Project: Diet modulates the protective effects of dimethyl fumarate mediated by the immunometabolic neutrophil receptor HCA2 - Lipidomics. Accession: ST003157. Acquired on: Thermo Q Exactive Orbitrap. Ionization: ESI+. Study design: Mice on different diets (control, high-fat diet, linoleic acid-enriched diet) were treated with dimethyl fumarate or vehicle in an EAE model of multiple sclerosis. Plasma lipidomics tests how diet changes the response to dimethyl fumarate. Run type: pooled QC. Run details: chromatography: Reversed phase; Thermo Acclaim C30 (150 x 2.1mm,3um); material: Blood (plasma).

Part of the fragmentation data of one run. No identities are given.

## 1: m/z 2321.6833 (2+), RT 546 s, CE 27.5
dominant [> 50 %]: m/z 597.4880,721.4806,780.5543
major [20–50 %]: m/z 781.5568
minor [5–20 %]: m/z 575.5048,598.4902,621.4858,647.5008,722.4844,745.4765,771.4963,804.5524,830.5734,1538.1112
trace [≤ 5 %]: m/z 622.4930,648.5099,772.6055,805.5560,831.5776,1539.1219

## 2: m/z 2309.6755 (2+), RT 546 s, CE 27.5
dominant [> 50 %]: m/z 597.4873,721.4810,780.5541
major [20–50 %]: m/z 598.4904,722.4842,781.5569
minor [5–20 %]: m/z 575.5058,621.4860,745.4785,782.5610,804.5549,805.5605,806.5684,1538.1191,1539.1285
trace [≤ 5 %]: m/z 576.5060,599.5002,622.4890,623.5016,746.4830,747.4912,772.5898

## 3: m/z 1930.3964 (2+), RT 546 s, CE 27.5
dominant [> 50 %]: m/z 597.4872,721.4805,780.5540
major [20–50 %]: m/z 598.4915,722.4833,781.5562
minor [5–20 %]: m/z 575.5054,576.5065,621.4878,622.4911,745.4802,746.4858,782.5583,804.5528,805.5601,806.5701
trace [≤ 5 %]: m/z 465.2400,599.4970,623.5007,747.4965,1538.1143,1539.1404

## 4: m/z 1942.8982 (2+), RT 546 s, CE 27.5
dominant [> 50 %]: m/z 597.4875,721.4806,780.5540
major [20–50 %]: m/z 647.5029,722.4840,781.5569
minor [5–20 %]: m/z 575.5049,576.5093,598.4897,621.4849,648.5037,771.4958,804.5562,830.5698,831.5702,1538.1165
trace [≤ 5 %]: m/z 599.4980,745.4843,772.4969,782.5604,1539.1246

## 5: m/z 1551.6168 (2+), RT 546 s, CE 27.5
dominant [> 50 %]: m/z 597.4872,721.4805,780.5541
major [20–50 %]: m/z 575.5054,598.4913,621.4890,722.4832,781.5571,804.5534
minor [5–20 %]: m/z 576.5047,599.4935,622.4899,623.5005,723.4868,745.4790,746.4777,747.4922,782.5627,805.5547,806.5690
trace [≤ 5 %]: m/z 465.2393,807.5707

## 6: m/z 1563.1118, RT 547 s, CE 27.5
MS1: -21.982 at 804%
dominant [> 50 %]: m/z 146.9823,597.4871
major [20–50 %]: m/z 184.0741,575.5043,598.4919,621.4879,622.4918,647.5063,721.4797,780.5553
minor [5–20 %]: m/z 198.0898,576.5097,597.5796,599.4998,722.4830,745.4814,746.4825,771.5032,781.5604,804.5542,805.5607,830.5714
trace [≤ 5 %]: m/z 489.2433,648.5153

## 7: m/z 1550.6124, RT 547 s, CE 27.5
dominant [> 50 %]: m/z 146.9823,597.4871,721.4804
major [20–50 %]: m/z 575.5040,621.4875,780.5533
minor [5–20 %]: m/z 184.0741,198.0895,465.2391,576.5085,598.4900,622.4893,722.4793,745.4778,746.4855,781.5623,804.5569
trace [≤ 5 %]: m/z 599.5062,623.5021,721.5991,805.5626

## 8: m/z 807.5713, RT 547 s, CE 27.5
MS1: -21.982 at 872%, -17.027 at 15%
dominant [> 50 %]: m/z 184.0740
minor [5–20 %]: m/z 86.0967,146.9823,185.0776,624.5067

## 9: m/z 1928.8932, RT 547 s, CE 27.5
dominant [> 50 %]: m/z 597.4878,721.4796,780.5555
major [20–50 %]: m/z 146.9822,198.0899,478.3356,502.3293,575.5058,621.4875
minor [5–20 %]: m/z 184.0742,389.7894,479.1150,503.3391,598.4976,745.4830,781.5601,791.5471,804.5530
trace [≤ 5 %]: m/z 184.9969,300.8414

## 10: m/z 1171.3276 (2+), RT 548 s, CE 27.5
dominant [> 50 %]: m/z 597.4880,621.4862,721.4810,780.5538
major [20–50 %]: m/z 575.5071,745.4856,804.5550
minor [5–20 %]: m/z 576.5089,598.4907,599.5088,622.4883,623.5026,721.6003,722.4879,781.5599,805.5593
trace [≤ 5 %]: m/z 198.0888,394.6239,465.2412,746.4864,747.5043,1568.6274,1701.1194

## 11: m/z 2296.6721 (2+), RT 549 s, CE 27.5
dominant [> 50 %]: m/z 597.4874,721.4806,780.5542
major [20–50 %]: m/z 781.5566
minor [5–20 %]: m/z 575.5054,598.4902,722.4841,1538.1221
trace [≤ 5 %]: m/z 772.5867,1539.1128

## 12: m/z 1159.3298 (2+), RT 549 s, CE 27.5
dominant [> 50 %]: m/z 597.4875,721.4805,780.5541
major [20–50 %]: m/z 575.5055,598.4905,781.5568
minor [5–20 %]: m/z 576.5089,722.4837
trace [≤ 5 %]: m/z 198.0898,465.2389

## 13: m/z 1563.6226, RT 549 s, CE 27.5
dominant [> 50 %]: m/z 146.9823,597.4875
major [20–50 %]: m/z 184.0741,575.5046,598.4902,621.4894,647.5029,721.4811,780.5552
minor [5–20 %]: m/z 198.0896,576.5111,622.4976,623.5016,648.5096,722.4864,745.4789,746.4850,771.4941,781.5576,804.5560,806.5752,830.5728
trace [≤ 5 %]: m/z 465.2395,599.5015,601.5215,721.5990,747.4912,805.5557

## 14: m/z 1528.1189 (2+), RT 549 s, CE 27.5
dominant [> 50 %]: m/z 502.3306,597.4876,721.4801,780.5518
major [20–50 %]: m/z 478.3307,503.3340,575.5038,598.4903,722.4854,758.5716,759.5740,781.5562,1148.8398,1149.3420,1528.1208
minor [5–20 %]: m/z 479.3350,576.5102,772.5850,782.5635,1020.2294,1020.7209,1021.2189,1036.7897,1037.7891,1148.3296,1516.1334,1517.1417
trace [≤ 5 %]: m/z 773.5916

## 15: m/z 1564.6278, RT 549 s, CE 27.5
dominant [> 50 %]: m/z 146.9823,184.0740,597.4872
major [20–50 %]: m/z 575.5060,598.4907,623.5034,647.5038,721.4816,780.5536,806.5699
minor [5–20 %]: m/z 198.0898,465.2416,576.5082,599.4973,601.5190,621.4857,622.4910,624.5027,648.5048,722.4837,747.4964,771.4993,781.5582,782.5656,830.5726
trace [≤ 5 %]: m/z 124.9999,748.4979,772.5025

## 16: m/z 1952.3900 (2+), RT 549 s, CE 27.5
dominant [> 50 %]: m/z 597.4873,721.4807,780.5544
major [20–50 %]: m/z 598.4915,722.4841,781.5579
minor [5–20 %]: m/z 575.5058,782.5607,1538.0983,1539.1313
trace [≤ 5 %]: m/z 576.5120,723.4932,772.5908

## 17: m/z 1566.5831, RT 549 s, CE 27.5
dominant [> 50 %]: m/z 184.0740

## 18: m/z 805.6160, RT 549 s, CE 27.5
dominant [> 50 %]: m/z 184.0740
major [20–50 %]: m/z 146.9823,622.4897
minor [5–20 %]: m/z 86.0968,91.9532
trace [≤ 5 %]: m/z 621.4843,746.4754

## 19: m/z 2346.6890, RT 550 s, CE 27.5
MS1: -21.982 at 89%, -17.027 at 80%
dominant [> 50 %]: m/z 597.4871,721.4824,780.5535
major [20–50 %]: m/z 198.0902,483.2780,508.7399,598.4930,647.5106,683.8260,781.5581,830.5817,939.3409,968.5828,1152.1558,1320.9758
minor [5–20 %]: m/z 235.6548,264.1248,293.1555,429.0923,475.9608,486.8541,488.8150,929.5468

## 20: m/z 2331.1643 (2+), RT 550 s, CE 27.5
dominant [> 50 %]: m/z 597.4881,780.5549
major [20–50 %]: m/z 721.4795,781.5584
minor [5–20 %]: m/z 575.5042,598.4940,599.4913,722.4811,723.4915,1539.1134,3624.3958
trace [≤ 5 %]: m/z 419.6406,606.0676,639.5515,780.6879,867.6766,1379.0138,2370.2693

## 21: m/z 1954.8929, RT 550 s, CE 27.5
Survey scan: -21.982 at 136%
dominant [> 50 %]: m/z 146.9823,597.4883,721.4829,780.5565
major [20–50 %]: m/z 198.0896,575.5071,598.4929,647.5084,781.5613
minor [5–20 %]: m/z 184.0736,203.7155,341.1310,399.6248,502.3304,506.8115,576.5122,599.4919,621.4896,624.6053,674.1188,682.5206,722.4919,746.1929,782.5587,1780.5023,1804.6511

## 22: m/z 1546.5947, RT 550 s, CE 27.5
dominant [> 50 %]: m/z 184.0740
major [20–50 %]: m/z 185.0775
minor [5–20 %]: m/z 186.0784,597.4845
trace [≤ 5 %]: m/z 124.9997,146.9817,198.0893,502.3314,721.4796

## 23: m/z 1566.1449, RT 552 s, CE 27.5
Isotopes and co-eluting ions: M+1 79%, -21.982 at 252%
dominant [> 50 %]: m/z 184.0740
minor [5–20 %]: m/z 185.0775
trace [≤ 5 %]: m/z 125.0003,146.9823

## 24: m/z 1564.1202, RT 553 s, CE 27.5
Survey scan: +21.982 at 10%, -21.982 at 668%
dominant [> 50 %]: m/z 146.9823,597.4873,623.5030,721.4800,780.5543
major [20–50 %]: m/z 184.0740,575.5052,747.4951,806.5690
minor [5–20 %]: m/z 198.0895,465.2419,598.4905,601.5201,621.4887,622.4868,647.5073,722.4813,781.5557
trace [≤ 5 %]: m/z 576.5103,624.5105,648.5085,745.4827,782.5674,804.5588

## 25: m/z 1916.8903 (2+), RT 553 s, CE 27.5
dominant [> 50 %]: m/z 597.4872,721.4805,780.5538
major [20–50 %]: m/z 781.5570
minor [5–20 %]: m/z 575.5056,598.4909,722.4826,1538.1226,1539.1312
trace [≤ 5 %]: m/z 576.5096,772.5835

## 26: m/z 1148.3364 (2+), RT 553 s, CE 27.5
dominant [> 50 %]: m/z 184.0739
major [20–50 %]: m/z 597.4918,721.4802,780.5585,1256.5834,1303.8813
minor [5–20 %]: m/z 170.0612,497.9052,665.8861

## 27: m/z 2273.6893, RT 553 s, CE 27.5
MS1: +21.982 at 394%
dominant [> 50 %]: m/z 184.0740
minor [5–20 %]: m/z 758.5718

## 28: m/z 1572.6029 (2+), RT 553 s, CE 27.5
dominant [> 50 %]: m/z 597.4871,721.4813,780.5538
major [20–50 %]: m/z 575.5092,781.5542
minor [5–20 %]: m/z 598.4894,722.4772
trace [≤ 5 %]: m/z 361.8088,782.5645,813.1221,825.2954,979.8466,1462.5431,1538.1205,1539.0920,1671.6190,1759.3302,2030.8048,2371.5908

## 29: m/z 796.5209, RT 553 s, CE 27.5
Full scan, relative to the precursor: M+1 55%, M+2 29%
dominant [> 50 %]: m/z 86.0967,162.9562,184.0739
major [20–50 %]: m/z 91.9491
minor [5–20 %]: m/z 91.9556,508.6539,575.5023,737.4556
trace [≤ 5 %]: m/z 125.0000,508.7224,707.2103

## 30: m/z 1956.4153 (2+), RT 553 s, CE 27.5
dominant [> 50 %]: m/z 597.4871,721.4802,780.5545,806.5682
major [20–50 %]: m/z 598.4887,623.5031,722.4820,747.4927,781.5555,807.5736
minor [5–20 %]: m/z 575.5057,576.5119,601.5236,621.4896,624.5110,647.5023,648.5098,673.5232,745.4848,748.5040,771.4982,782.5580,804.5588,805.5559,830.5768,1565.1523
trace [≤ 5 %]: m/z 622.4835,721.5991
